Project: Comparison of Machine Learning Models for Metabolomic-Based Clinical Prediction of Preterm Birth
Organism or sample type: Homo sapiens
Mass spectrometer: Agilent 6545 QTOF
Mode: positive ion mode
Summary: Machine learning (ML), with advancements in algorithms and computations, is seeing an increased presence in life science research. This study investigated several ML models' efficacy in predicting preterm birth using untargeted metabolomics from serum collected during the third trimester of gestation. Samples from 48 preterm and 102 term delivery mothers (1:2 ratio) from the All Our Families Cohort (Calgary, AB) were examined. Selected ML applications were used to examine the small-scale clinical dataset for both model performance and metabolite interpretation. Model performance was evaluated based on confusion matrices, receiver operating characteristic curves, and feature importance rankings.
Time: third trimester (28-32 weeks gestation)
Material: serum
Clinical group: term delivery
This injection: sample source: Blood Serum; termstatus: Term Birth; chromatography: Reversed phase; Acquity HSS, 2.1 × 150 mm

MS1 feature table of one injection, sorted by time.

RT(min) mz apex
5.93 222.146 1.0e3
5.93 120.538 9.0e2
5.93 374.214 8.2e2
5.94 285.166 4.6e3
5.94 343.171 1.6e3
5.94 148.075 1.0e3
5.95 149.060 3.8e3
5.96 625.375 2.4e3
5.96 211.095 1.5e3
5.96 105.033 1.4e3
5.96 251.161 1.2e3
5.96 260.101 7.8e2
5.97 152.016 4.9e3
5.97 115.998 1.2e3
5.98 139.111 1.1e3
5.98 327.177 8.6e2
5.99 195.099 3.6e3
5.99 243.156 4.2e3
5.99 144.138 1.8e3
5.99 326.192 1.1e3
6.00 262.141 1.1e3
6.00 209.078 9.8e2
6.00 669.401 1.3e3
6.00 346.195 1.2e3
6.00 217.081 1.1e3
6.01 233.114 2.2e3
6.02 283.114 8.1e2
6.02 295.150 2.9e3
6.02 166.122 7.8e2
6.03 265.188 9.8e2
6.03 595.327 8.0e2
6.04 244.262 1.7e3
6.04 242.247 1.4e3
6.04 149.023 2.4e3
6.04 239.028 7.9e2
6.05 271.151 4.7e3
6.05 181.122 4.6e3
6.06 142.122 1.2e3
6.07 464.289 1.8e3
6.07 259.093 1.0e3
